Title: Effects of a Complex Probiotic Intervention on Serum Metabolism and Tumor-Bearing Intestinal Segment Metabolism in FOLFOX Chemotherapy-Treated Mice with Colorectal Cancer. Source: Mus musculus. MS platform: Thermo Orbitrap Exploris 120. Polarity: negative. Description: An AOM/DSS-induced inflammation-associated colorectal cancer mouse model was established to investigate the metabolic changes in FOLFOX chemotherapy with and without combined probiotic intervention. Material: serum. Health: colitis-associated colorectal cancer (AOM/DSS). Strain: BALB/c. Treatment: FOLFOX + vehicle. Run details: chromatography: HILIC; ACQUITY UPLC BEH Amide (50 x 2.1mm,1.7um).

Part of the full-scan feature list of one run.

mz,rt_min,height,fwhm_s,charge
531.271,0.69,1.3e6,11,1
401.082,0.69,8.1e5,3,-
309.069,0.69,7.5e5,3,-
349.103,0.69,7.5e5,3,-
335.221,0.69,5.0e5,6,-
916.661,0.69,3.1e5,4,-
255.581,0.69,2.8e5,6,-
187.133,0.70,1.2e6,7,-
147.029,0.70,7.9e5,14,-
161.045,0.70,6.8e5,44,-
860.605,0.70,3.6e5,7,1
325.043,0.70,3.4e5,3,-
196.993,0.70,2.3e5,5,-
924.632,0.70,1.9e5,5,-
789.610,0.70,1.7e5,6,-
172.957,0.71,1.2e6,7,-
255.159,0.71,6.3e5,7,-
191.072,0.71,5.8e5,3,-
511.303,0.71,5.6e5,10,-
927.608,0.71,4.1e5,5,-
91.040,0.71,3.5e5,3,-
796.584,0.71,2.4e5,7,-
858.518,0.71,2.3e5,11,-
411.321,0.71,2.2e5,7,-
95.980,0.71,2.0e5,6,-
232.924,0.73,7.1e5,5,-
151.061,0.73,5.5e5,4,-
363.118,0.73,4.5e5,3,-
866.545,0.73,3.1e5,5,-
309.118,0.73,2.7e5,7,-
409.306,0.73,2.4e5,9,-
362.076,0.73,2.1e5,17,-
337.235,0.73,2.1e5,9,-
363.250,0.73,1.5e5,9,-
764.556,0.73,1.5e5,10,-
91.055,0.74,1.6e6,6,-
135.045,0.74,8.1e5,5,-
180.033,0.74,7.3e5,9,-
313.091,0.74,4.5e5,5,-
751.440,0.74,3.3e5,13,1
